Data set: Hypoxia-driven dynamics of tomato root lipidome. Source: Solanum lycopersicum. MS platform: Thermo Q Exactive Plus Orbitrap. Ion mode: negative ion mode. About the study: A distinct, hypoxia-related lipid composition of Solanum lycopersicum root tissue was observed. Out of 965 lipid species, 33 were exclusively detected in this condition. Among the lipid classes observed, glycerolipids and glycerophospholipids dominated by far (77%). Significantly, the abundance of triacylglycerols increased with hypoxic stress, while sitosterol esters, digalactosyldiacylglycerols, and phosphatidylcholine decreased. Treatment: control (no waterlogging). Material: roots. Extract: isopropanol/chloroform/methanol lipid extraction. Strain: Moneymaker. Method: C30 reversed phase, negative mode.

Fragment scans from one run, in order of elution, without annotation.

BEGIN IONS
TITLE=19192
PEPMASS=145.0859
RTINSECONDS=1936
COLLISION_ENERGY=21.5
83.0488 31
99.0803 13
100.9319 33
101.0594 35
101.9323 5
115.9194 100
116.9199 9
116.9273 6
145.0857 30
END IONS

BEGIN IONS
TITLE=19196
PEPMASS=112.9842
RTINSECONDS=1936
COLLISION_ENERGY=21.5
59.0488 2
68.9943 100
112.9843 9
END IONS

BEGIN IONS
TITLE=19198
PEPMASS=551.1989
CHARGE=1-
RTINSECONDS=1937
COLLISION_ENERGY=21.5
68.9942 10
112.9842 100
END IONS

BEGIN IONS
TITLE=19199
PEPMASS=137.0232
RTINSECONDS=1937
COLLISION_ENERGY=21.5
52.9798 4
93.0331 100
108.0203 14
137.0234 79
END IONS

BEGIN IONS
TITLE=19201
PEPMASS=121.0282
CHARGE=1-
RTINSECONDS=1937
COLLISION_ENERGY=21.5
50.9713 2
60.0686 2
94.0281 4
121.0282 100
END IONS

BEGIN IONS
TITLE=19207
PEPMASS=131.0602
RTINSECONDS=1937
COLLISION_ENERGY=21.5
81.8716 2
85.0643 6
87.0437 18
99.9247 3
113.9253 4
131.0604 100
END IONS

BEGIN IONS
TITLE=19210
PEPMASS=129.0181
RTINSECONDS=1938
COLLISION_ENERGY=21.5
61.9867 55
85.0280 100
108.0033 22
129.0179 77
END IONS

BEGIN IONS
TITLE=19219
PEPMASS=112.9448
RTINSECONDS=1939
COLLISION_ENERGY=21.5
59.0487 2
68.9942 100
END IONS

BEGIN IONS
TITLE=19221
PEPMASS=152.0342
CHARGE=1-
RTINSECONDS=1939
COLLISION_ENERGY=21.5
74.9820 2
108.0439 3
110.1216 2
122.0358 6
128.9771 2
152.0341 100
END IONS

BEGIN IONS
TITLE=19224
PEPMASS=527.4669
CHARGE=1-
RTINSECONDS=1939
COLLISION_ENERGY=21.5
50.0640 1
91.0204 2
93.0167 2
112.9843 2
199.8496 2
212.9103 4
215.8694 1
241.9134 5
435.4216 4
527.4662 100
END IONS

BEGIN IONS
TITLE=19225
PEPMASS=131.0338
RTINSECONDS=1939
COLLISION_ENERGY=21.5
54.0646 14
69.0333 12
85.0645 29
87.0436 100
99.9244 22
113.9251 38
131.0339 36
END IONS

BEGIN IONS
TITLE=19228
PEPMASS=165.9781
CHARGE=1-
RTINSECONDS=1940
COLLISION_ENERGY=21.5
134.0058 1
165.9781 100
END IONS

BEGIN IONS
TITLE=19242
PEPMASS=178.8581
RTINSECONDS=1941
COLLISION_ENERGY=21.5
59.0123 4
71.0122 3
84.9890 5
89.0230 3
105.9331 2
134.8743 2
135.0435 3
144.8705 28
161.8851 3
162.0247 6
162.8911 4
164.8760 2
178.8576 100
END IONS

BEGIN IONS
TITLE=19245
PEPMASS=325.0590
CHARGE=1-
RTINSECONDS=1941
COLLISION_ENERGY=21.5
161.0167 1
162.0247 29
163.0325 16
325.0588 100
END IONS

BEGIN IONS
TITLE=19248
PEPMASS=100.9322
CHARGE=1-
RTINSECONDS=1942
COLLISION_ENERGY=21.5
57.0331 5
100.9321 100
END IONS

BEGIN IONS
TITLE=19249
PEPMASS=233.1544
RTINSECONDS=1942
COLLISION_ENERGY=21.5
112.9842 13
137.0032 2
138.9988 32
157.8840 5
158.8832 1
158.8937 2
159.8932 5
176.9415 2
188.9420 5
200.8655 5
200.9395 15
201.8647 3
201.9401 13
233.1520 100
END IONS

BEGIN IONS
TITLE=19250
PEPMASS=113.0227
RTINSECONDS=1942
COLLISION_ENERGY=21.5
59.0488 2
68.9942 100
END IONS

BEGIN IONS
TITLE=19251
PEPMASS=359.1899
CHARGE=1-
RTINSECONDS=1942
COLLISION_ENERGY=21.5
112.9840 67
233.1654 100
263.8124 25
293.2632 25
295.1797 63
END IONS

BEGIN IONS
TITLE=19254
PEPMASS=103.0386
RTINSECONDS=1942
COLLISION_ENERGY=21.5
57.0331 100
59.0122 8
59.0486 19
61.9867 11
103.0387 23
END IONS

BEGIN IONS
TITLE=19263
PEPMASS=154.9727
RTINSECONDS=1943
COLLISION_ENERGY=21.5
58.9899 10
60.9856 28
68.9942 19
101.0369 2
112.9842 100
154.9727 3
END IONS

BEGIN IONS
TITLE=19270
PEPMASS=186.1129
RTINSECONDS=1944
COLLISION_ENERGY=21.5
112.9850 4
125.0959 56
142.1225 2
142.8874 2
142.8971 14
148.8649 3
158.8918 24
186.1128 100
END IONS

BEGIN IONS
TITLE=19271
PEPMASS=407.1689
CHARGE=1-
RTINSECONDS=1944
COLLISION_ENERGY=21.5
68.9941 4
74.0208 3
112.9842 100
126.9312 4
222.8603 4
303.9780 3
END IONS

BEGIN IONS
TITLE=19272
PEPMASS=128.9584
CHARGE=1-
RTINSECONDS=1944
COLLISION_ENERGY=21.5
61.9866 33
76.0455 22
83.9961 21
85.0281 100
85.0366 22
101.0232 43
END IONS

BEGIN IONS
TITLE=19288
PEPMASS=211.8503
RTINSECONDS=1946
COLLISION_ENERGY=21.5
68.9851 5
68.9891 38
118.9231 3
167.1068 4
179.8583 100
180.8582 48
211.8487 17
END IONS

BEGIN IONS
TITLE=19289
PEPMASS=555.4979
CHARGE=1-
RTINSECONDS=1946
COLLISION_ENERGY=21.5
70.9755 8
91.0205 3
190.0087 1
348.1194 2
442.4426 2
463.4520 5
555.4982 100
END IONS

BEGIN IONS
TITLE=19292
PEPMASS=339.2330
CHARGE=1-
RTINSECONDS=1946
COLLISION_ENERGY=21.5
163.1115 4
339.2330 100
END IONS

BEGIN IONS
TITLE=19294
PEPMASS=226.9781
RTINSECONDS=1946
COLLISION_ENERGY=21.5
68.9943 8
112.9843 100
END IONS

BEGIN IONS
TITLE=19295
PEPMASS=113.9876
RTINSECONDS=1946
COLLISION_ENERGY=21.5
57.0330 5
59.0486 5
68.9943 100
69.9976 87
113.9876 15
END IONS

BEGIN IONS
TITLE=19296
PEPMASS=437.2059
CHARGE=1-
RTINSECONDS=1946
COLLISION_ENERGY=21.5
68.9942 9
112.9843 100
END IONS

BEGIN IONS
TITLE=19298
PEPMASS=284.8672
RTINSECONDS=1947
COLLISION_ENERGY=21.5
112.9844 4
158.8896 10
252.8770 100
284.8681 3
END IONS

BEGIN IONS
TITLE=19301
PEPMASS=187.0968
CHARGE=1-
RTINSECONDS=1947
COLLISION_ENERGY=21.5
59.0122 3
99.9243 6
100.9318 4
116.9270 3
125.0959 57
126.0994 4
129.0547 3
141.1270 3
142.8973 17
143.0701 4
143.8980 24
158.8920 24
159.8929 39
187.0969 100
END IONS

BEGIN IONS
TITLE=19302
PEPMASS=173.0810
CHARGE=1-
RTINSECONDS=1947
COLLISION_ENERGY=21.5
51.9640 3
59.0123 12
61.9868 4
70.9240 14
76.9575 7
78.9531 7
111.0802 39
112.9844 12
127.1118 5
129.0545 5
129.0912 5
155.8852 3
156.8939 5
173.0811 100
END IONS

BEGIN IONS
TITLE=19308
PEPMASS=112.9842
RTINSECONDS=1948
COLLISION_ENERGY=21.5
59.0488 2
68.9942 100
112.9842 9
END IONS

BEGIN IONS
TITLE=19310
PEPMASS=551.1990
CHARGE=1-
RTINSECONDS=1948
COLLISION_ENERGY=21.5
68.9942 10
112.9842 100
END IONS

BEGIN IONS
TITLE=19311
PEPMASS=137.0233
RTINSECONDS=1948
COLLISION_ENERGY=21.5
75.9095 4
93.0331 100
108.0202 11
137.0234 82
END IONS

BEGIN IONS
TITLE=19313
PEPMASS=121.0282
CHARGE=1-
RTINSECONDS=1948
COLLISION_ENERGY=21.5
61.9867 3
94.0285 3
117.9326 3
121.0281 100
END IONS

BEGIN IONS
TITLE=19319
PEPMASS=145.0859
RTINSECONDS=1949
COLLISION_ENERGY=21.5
83.0486 29
99.0799 12
99.9244 6
100.9322 40
101.0595 36
101.9322 6
115.9193 100
116.9196 9
116.9271 6
127.0387 5
145.0857 31
END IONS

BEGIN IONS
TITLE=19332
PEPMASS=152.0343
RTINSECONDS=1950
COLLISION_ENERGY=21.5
81.0329 2
115.9515 3
122.0360 4
152.0342 100
END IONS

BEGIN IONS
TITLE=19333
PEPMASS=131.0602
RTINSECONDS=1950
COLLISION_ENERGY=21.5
85.0644 7
87.0436 15
113.9253 6
131.0603 100
END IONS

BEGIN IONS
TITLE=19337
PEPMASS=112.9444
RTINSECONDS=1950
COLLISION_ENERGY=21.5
59.0487 2
68.9942 100
END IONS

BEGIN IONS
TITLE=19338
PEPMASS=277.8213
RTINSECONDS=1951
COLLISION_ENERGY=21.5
85.8785 7
112.9840 16
183.8339 99
240.8539 7
277.8213 100
END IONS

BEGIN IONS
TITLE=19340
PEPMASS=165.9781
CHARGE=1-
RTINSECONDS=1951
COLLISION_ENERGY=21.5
134.0058 1
165.9781 100
END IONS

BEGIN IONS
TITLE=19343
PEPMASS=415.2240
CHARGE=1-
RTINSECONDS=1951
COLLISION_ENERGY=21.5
112.9842 69
141.8703 42
212.8880 44
212.9108 100
224.1781 44
267.0056 45
307.8429 52
END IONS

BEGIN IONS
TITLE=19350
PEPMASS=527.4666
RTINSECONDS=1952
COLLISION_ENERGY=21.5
63.9906 1
91.0206 3
93.0162 2
112.9843 2
199.8500 2
212.9100 3
241.9131 4
306.3776 1
353.8726 1
435.4212 3
527.4663 100
END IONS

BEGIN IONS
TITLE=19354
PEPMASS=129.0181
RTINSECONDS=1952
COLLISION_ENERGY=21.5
61.9869 46
85.0281 100
101.0227 38
104.1078 21
129.0183 53
END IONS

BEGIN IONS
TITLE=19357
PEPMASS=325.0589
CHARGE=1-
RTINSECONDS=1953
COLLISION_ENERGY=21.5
161.0169 1
162.0247 30
163.0325 16
325.0588 100
END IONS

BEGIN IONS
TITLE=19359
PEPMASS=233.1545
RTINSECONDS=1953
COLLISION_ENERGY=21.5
100.9247 1
112.9841 11
137.0034 2
138.9987 29
157.8837 3
158.8829 1
158.8928 3
159.8924 5
188.9416 8
200.8652 4
200.9394 14
201.8645 3
201.9402 17
233.1520 100
END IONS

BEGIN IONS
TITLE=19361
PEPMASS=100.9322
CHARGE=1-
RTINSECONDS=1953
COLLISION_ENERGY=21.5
57.0331 4
98.9729 3
100.9320 100
END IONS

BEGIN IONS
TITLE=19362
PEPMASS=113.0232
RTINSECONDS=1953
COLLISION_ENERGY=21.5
68.9942 100
END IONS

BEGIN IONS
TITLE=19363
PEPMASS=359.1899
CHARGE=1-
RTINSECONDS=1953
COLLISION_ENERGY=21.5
71.0779 36
71.0820 81
112.9842 62
159.8828 20
233.1663 100
295.1813 29
END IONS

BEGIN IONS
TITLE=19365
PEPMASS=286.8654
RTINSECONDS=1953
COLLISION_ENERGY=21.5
112.9843 8
160.8876 8
185.8105 2
254.8752 100
255.8755 5
260.0495 2
286.8654 3
END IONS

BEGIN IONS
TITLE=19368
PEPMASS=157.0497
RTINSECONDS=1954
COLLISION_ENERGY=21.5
70.8886 19
70.8928 15
89.0229 44
98.9377 41
113.0594 59
113.0958 6
113.9249 100
114.9888 9
119.9798 7
157.0495 28
END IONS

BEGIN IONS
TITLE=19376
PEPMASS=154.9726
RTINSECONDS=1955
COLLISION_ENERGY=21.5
58.9900 12
60.9856 27
68.9943 20
112.9842 100
154.9725 3
END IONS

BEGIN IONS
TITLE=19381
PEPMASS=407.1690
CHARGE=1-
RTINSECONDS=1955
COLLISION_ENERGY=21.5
68.9942 7
80.0485 3
97.9206 3
110.1471 4
112.1199 3
112.9842 100
268.0164 4
END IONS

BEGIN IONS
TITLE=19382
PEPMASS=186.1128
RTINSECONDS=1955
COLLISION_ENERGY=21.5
70.0068 19
70.0111 7
99.9243 3
125.0958 58
142.8974 14
158.8917 19
170.1686 3
186.1127 100
END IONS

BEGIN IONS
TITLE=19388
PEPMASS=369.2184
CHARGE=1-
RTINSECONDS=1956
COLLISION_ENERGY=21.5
232.9868 29
233.1657 66
295.1814 100
296.7836 5
END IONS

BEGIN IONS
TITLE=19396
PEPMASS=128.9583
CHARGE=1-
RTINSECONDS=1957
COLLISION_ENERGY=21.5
61.9868 29
79.0988 29
85.0279 100
101.0231 56
END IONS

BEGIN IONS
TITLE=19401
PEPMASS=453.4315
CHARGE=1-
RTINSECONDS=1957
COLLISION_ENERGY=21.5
59.0123 12
112.9844 11
319.3987 4
376.9110 3
453.4315 100
END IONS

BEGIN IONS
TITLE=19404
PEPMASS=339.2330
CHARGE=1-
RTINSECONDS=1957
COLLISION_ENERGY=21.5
163.1114 4
339.2329 100
END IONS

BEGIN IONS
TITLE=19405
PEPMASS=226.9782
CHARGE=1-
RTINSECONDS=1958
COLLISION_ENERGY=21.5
68.9942 8
112.9842 100
END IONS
